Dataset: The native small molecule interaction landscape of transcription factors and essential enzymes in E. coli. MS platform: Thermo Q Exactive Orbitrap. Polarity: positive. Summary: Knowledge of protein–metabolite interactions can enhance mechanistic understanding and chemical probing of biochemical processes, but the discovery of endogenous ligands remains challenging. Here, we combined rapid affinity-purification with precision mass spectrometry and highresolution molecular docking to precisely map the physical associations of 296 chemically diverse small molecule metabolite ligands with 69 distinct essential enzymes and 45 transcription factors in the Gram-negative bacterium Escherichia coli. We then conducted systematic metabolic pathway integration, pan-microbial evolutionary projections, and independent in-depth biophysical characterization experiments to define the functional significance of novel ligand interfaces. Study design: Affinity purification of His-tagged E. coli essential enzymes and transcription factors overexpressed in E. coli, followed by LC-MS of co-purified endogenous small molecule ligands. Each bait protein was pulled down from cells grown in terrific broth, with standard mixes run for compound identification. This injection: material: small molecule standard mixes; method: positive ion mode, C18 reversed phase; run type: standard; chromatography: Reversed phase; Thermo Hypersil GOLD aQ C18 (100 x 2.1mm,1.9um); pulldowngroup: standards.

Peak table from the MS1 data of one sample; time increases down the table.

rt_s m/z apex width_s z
372 205.195 3.2e4 8 -
372 288.253 2.8e4 16 -
373 518.369 7.3e4 5 -
373 441.320 6.1e4 61 -
373 301.128 4.7e4 10 -
373 155.107 3.4e4 24 -
374 379.282 2.2e5 5 -
374 299.306 1.3e5 19 -
374 357.299 1.2e5 7 -
374 339.289 1.2e5 7 -
374 407.351 3.0e4 11 -
374 469.392 2.9e4 10 -
374 421.367 2.9e4 9 -
376 285.298 3.8e4 6 -
376 419.351 2.7e4 11 -
377 337.273 5.3e4 111 -
377 417.336 4.9e4 7 -
377 161.096 4.5e4 71 -
377 347.315 4.2e4 13 -
377 363.251 3.6e4 7 -
377 421.330 3.2e4 9 -
377 300.290 2.9e4 6 -
377 615.486 2.8e4 6 -
378 353.285 1.0e5 58 -
378 493.952 7.2e4 5 -
378 449.361 4.7e4 13 -
378 250.188 3.6e4 6 -
378 215.089 3.5e4 26 -
378 433.316 3.2e4 37 -
378 449.398 2.8e4 7 -
379 379.319 3.9e4 30 -
379 310.208 3.3e4 7 -
379 265.143 3.2e4 7 -
379 295.152 2.9e4 9 -
380 349.191 1.7e5 5 -
380 294.136 1.7e5 5 -
380 251.081 1.5e5 5 -
380 177.091 3.2e4 23 -
381 377.304 3.1e4 12 -
382 367.282 1.0e5 18 -
382 476.322 6.2e4 6 -
382 481.332 2.8e4 10 -
383 368.334 1.5e5 67 -
383 362.926 1.1e5 40 -
383 568.192 9.9e4 7 -
383 158.964 9.8e4 24 -
383 519.139 6.0e4 7 -
383 423.296 4.8e4 76 -
383 396.299 4.4e4 59 -
383 327.308 3.9e4 17 -
383 225.112 3.4e4 23 -
383 211.095 3.1e4 8 -
385 483.133 1.9e5 4 1
385 384.347 1.5e5 6 -
385 321.315 7.8e4 7 -
385 239.095 6.6e4 4 -
385 489.313 6.4e4 4 -
385 301.058 5.4e4 6 -
385 298.081 5.0e4 10 -
385 297.046 4.5e4 12 -
385 481.425 4.4e4 15 -
385 299.079 4.2e4 4 -
386 315.232 2.2e5 6 -
386 364.311 4.2e4 36 -
386 389.325 3.3e4 17 -
386 339.326 3.1e4 15 -
387 328.321 7.9e4 6 -
387 445.243 3.6e4 22 -
388 374.363 8.6e4 11 -
388 365.267 4.9e4 37 -
388 684.613 4.0e4 11 -
389 301.211 1.8e5 4 -
389 309.151 1.3e5 6 -
389 313.205 1.2e5 6 -
389 315.163 1.2e5 5 -
389 309.172 9.9e4 8 -
389 327.182 9.4e4 9 -
389 389.181 9.2e4 6 -
389 374.211 8.6e4 6 -
389 341.198 8.0e4 6 -
389 310.169 7.5e4 6 -
389 439.320 7.3e4 94 -
389 567.554 6.8e4 5 -
389 416.224 6.8e4 4 -
389 347.188 6.1e4 6 -
389 193.131 4.9e4 52 -
389 340.321 4.2e4 4 -
389 425.323 3.8e4 9 -
389 395.314 3.8e4 5 -
389 177.164 2.9e4 6 -
390 375.219 1.6e5 7 -
390 379.154 1.1e5 7 -
390 293.245 9.0e4 8 -
390 445.278 8.2e4 36 -
390 382.321 8.1e4 30 -
390 702.214 7.4e4 6 -
390 338.190 5.5e4 4 -
390 455.335 4.6e4 6 -
390 305.157 3.6e4 6 -
390 309.131 3.4e4 17 -
390 463.377 3.1e4 14 -
390 247.169 3.0e4 16 -
391 363.308 1.6e5 55 -
391 409.311 1.4e5 62 -
391 407.314 5.4e4 5 -
391 201.073 3.5e4 167 -
391 293.136 3.0e4 15 -
392 447.381 7.2e4 14 -
392 411.307 3.8e4 16 -
393 562.164 2.0e5 6 -
393 395.388 1.7e5 11 1
393 439.414 3.3e4 5 -
394 337.182 1.8e5 7 -
394 477.392 7.7e4 13 -
394 431.262 4.6e4 41 -
394 417.370 4.1e4 5 -
395 658.292 3.8e4 5 -
396 327.298 1.9e5 52 -
396 314.341 5.8e4 13 -
396 309.326 5.4e4 15 -
396 355.192 5.3e4 9 -
396 293.283 4.9e4 12 -
396 457.370 4.3e4 15 -
396 337.309 4.2e4 49 -
397 385.312 2.6e5 7 1
397 413.235 2.4e5 5 1
397 421.309 1.9e5 7 -
397 406.297 1.8e5 7 -
397 443.268 1.6e5 6 -
397 401.342 1.5e5 8 -
397 357.318 1.5e5 45 -
397 451.301 1.4e5 6 -
397 437.312 1.3e5 54 -
397 457.243 1.3e5 10 -
397 416.353 1.2e5 6 -
397 669.474 1.2e5 6 1
397 448.343 1.2e5 6 -
397 379.282 1.2e5 10 -
397 717.599 1.1e5 5 1
397 740.676 1.1e5 6 -
397 427.290 1.1e5 6 -
397 773.589 1.1e5 4 -
397 399.327 1.0e5 12 -
397 481.222 1.0e5 5 -
397 472.248 8.8e4 5 -
397 440.322 8.2e4 42 -
397 458.245 7.7e4 9 -
397 486.264 7.6e4 6 -
397 726.660 7.6e4 8 -
397 465.316 5.9e4 7 -
397 323.293 5.8e4 55 -
397 446.346 5.3e4 4 -
397 395.277 5.2e4 8 -
397 443.354 5.0e4 60 -
397 450.305 4.6e4 5 -
397 441.339 4.1e4 36 -
397 209.078 3.5e4 27 -
397 165.127 3.0e4 7 -
398 249.257 1.7e5 7 -
398 425.304 1.7e5 12 1
398 674.288 1.4e5 9 -
398 380.303 1.4e5 41 -
398 711.647 1.1e5 5 -
398 298.310 9.2e4 9 -
398 463.235 8.8e4 6 -
398 465.430 7.5e4 11 -
398 453.299 6.2e4 7 -
398 397.271 5.0e4 8 -
398 668.465 4.1e4 25 -
398 465.342 3.4e4 20 -
399 453.338 8.8e4 67 -
399 414.347 7.7e4 52 -
399 357.208 3.9e4 8 -
399 493.193 3.8e4 8 -
400 370.322 1.3e5 60 -
400 418.174 1.1e5 13 -
400 467.353 7.2e4 65 -
400 423.130 5.6e4 11 -
400 321.278 4.5e4 108 -
401 451.327 1.3e5 59 1
401 351.250 5.6e4 58 -
401 193.083 4.2e4 31 -
401 225.112 3.2e4 21 -
402 181.049 2.3e5 5 -
402 423.327 2.0e5 49 1
402 150.027 2.0e5 6 -
402 456.346 1.7e5 6 -
402 518.233 1.7e5 5 -
402 464.373 1.6e5 5 1
402 261.148 1.4e5 5 -
402 429.239 1.3e5 4 -
402 532.212 1.2e5 5 -
402 449.336 7.7e4 4 -
402 312.316 5.2e4 6 -
402 397.291 5.0e4 12 -
402 205.970 4.9e4 78 -
402 245.099 4.9e4 9 -
402 393.317 4.2e4 45 -
402 295.115 4.1e4 35 -
402 463.414 4.0e4 25 -
402 337.272 3.6e4 13 -
403 446.164 5.1e4 35 -
403 408.369 4.1e4 11 -
404 642.210 7.1e4 7 -
405 445.120 1.8e5 6 1
405 259.190 1.2e5 5 -
405 357.066 5.6e4 4 -
405 445.243 4.6e4 21 -
405 279.194 3.9e4 6 -
406 549.238 2.0e5 6 1
406 409.292 6.5e4 9 -
406 431.337 5.3e4 52 -
406 321.316 3.6e4 5 -
406 291.194 3.2e4 12 -
407 776.232 6.7e4 5 -
407 407.313 6.5e4 24 -
407 339.326 5.7e4 30 -
407 193.131 5.6e4 14 -
407 323.220 3.6e4 10 -
408 268.219 1.7e5 5 -
408 511.295 9.6e4 5 -
408 693.454 7.7e4 4 -
408 688.498 6.0e4 4 -
408 523.471 4.5e4 15 -
408 250.188 3.5e4 5 -
408 325.236 3.3e4 11 -
409 481.284 1.9e5 5 1
409 403.240 1.6e5 4 -
409 476.329 1.1e5 5 -
409 417.321 7.9e4 66 -
409 504.359 7.2e4 5 -
410 455.355 6.8e4 49 -
410 329.342 5.8e4 40 -
410 271.319 5.1e4 12 -
410 428.393 4.5e4 45 -
410 325.163 4.2e4 13 -
410 405.335 3.1e4 9 -
410 415.342 3.1e4 6 -
410 395.314 3.1e4 7 -
410 321.131 3.0e4 10 -
412 311.147 3.7e4 10 -
413 270.315 2.2e5 17 -
413 425.410 7.1e4 11 -
413 298.310 5.4e4 5 -
414 158.964 7.1e4 25 -
414 354.337 5.4e4 4 -
414 567.230 5.3e4 5 -
414 311.220 3.2e4 10 -
415 437.288 2.0e5 6 -
415 430.914 1.2e5 13 -
415 362.926 8.7e4 10 -
415 435.345 4.7e4 13 -
415 215.089 3.6e4 18 -
416 307.261 1.4e5 11 -
416 395.334 6.9e4 83 -
416 351.325 4.8e4 42 -
416 410.314 4.7e4 48 -
416 457.370 4.3e4 15 -
416 383.204 3.6e4 14 -
417 413.344 2.4e5 66 -
417 595.584 2.1e5 6 1
417 372.347 1.5e5 17 -
417 623.470 1.5e5 4 -
417 407.185 1.2e5 6 -
417 329.242 1.0e5 5 -
417 403.251 1.0e5 5 -
417 519.439 8.9e4 12 -
417 402.243 8.7e4 5 -
417 417.211 8.3e4 7 -
417 355.213 8.3e4 5 -
417 366.222 8.2e4 5 -
417 444.254 8.1e4 5 -
417 337.203 8.0e4 6 -
417 243.232 6.8e4 8 -
417 323.227 6.2e4 4 -
417 516.320 5.5e4 23 -
417 337.183 5.3e4 8 -
417 369.229 5.1e4 6 -
417 341.237 4.9e4 4 -
417 344.197 3.9e4 5 -
417 341.268 3.7e4 8 -
417 221.190 3.6e4 13 -
417 169.122 3.1e4 10 -
418 489.428 7.2e4 11 -
418 658.292 5.7e4 12 -
418 185.154 3.5e4 10 -
418 221.118 3.0e4 9 -
420 353.323 2.2e5 54 1
420 437.435 2.1e5 10 1
420 397.311 1.6e5 8 -
420 494.350 1.1e5 5 -
420 383.294 9.4e4 8 -
420 499.306 5.0e4 4 -
420 551.502 4.6e4 8 -
420 525.488 3.6e4 7 -
420 209.078 3.3e4 10 -
421 321.315 1.3e5 9 -
421 623.387 1.0e5 4 -
421 361.328 7.7e4 7 -
421 251.164 3.3e4 9 -
422 626.215 1.7e5 4 1
422 806.508 1.5e5 5 1
422 467.372 4.7e4 11 -
422 335.219 4.1e4 26 -
422 505.461 3.9e4 9 -
422 183.138 3.8e4 15 -
423 607.253 2.0e5 6 -
423 369.336 1.9e5 8 -
423 497.149 1.1e5 10 -
423 387.347 8.2e4 4 -
423 639.190 6.4e4 5 -
423 507.478 6.1e4 12 -
423 269.284 4.6e4 11 -
425 419.337 1.7e5 43 -
425 433.352 8.3e4 38 -
425 367.338 6.3e4 50 -
425 553.531 5.6e4 7 -
425 383.370 3.9e4 6 -
426 671.619 7.8e4 34 -
426 533.454 6.6e4 11 -
426 325.272 3.8e4 7 -
427 555.307 1.9e5 5 -
427 577.217 1.5e5 5 -
427 309.105 1.4e5 5 -
427 413.363 1.1e5 99 -
427 787.598 1.0e5 6 -
427 535.346 1.0e5 5 -
427 295.152 4.9e4 58 -
427 330.336 4.6e4 5 -
427 415.341 3.8e4 10 -
427 295.263 3.4e4 7 -
427 309.278 3.4e4 8 -
428 427.360 1.3e5 47 -
428 550.382 1.2e5 6 -
428 657.603 8.7e4 28 1
428 439.340 5.5e4 52 -
428 438.325 4.5e4 4 -
428 323.219 3.9e4 9 -
428 655.622 3.7e4 5 -
428 169.122 3.5e4 12 -
429 345.319 1.7e5 46 1
429 293.245 1.1e5 13 -
429 573.497 5.6e4 20 -
429 420.340 5.5e4 28 -
429 401.326 5.3e4 34 -
429 365.303 4.8e4 5 -
429 457.314 4.1e4 31 -
429 245.099 3.7e4 14 -
429 180.102 3.5e4 20 -
430 366.373 1.0e5 5 -
430 223.133 4.4e4 11 -
430 321.131 3.8e4 12 -
430 438.344 3.2e4 11 -
431 551.516 2.1e5 13 1
431 565.522 6.8e4 8 -
431 428.364 4.0e4 23 -
431 250.188 4.0e4 10 -
431 218.868 3.8e4 32 -
431 163.075 3.6e4 8 -
432 644.494 4.4e4 7 -
432 211.206 4.0e4 22 -
433 695.443 1.0e5 5 -
433 442.407 4.8e4 30 -
433 628.498 4.6e4 7 -
433 275.164 4.5e4 43 -
434 197.117 4.1e4 40 -
434 335.183 3.8e4 26 -
435 769.585 4.3e4 25 -
436 609.291 1.3e5 7 -
436 429.373 8.3e4 8 -
436 233.153 4.7e4 7 -
436 253.180 4.3e4 27 -
436 177.127 3.3e4 11 -
437 405.304 9.4e4 5 -
437 696.474 7.2e4 4 -
437 427.285 5.9e4 5 -
437 193.131 4.8e4 8 -
437 297.131 4.1e4 13 -
437 323.294 3.6e4 13 -
437 185.153 3.4e4 9 -
438 692.522 1.4e5 117 -
438 648.462 9.8e4 18 -
438 421.329 8.6e4 31 -
438 389.268 5.1e4 48 -
438 463.377 4.6e4 12 -
439 627.285 9.6e4 6 -
439 561.486 9.4e4 14 -
439 700.233 9.3e4 5 -
439 648.427 8.0e4 5 -
439 439.380 5.3e4 30 -
439 393.188 3.8e4 7 -
440 327.337 9.4e4 29 -
440 386.334 8.2e4 73 -
440 443.298 6.6e4 50 -
440 661.536 6.1e4 93 -
440 473.345 5.1e4 48 -
440 389.325 4.7e4 46 -
440 369.352 4.2e4 28 -
440 323.146 4.1e4 26 -
440 272.266 3.9e4 5 -
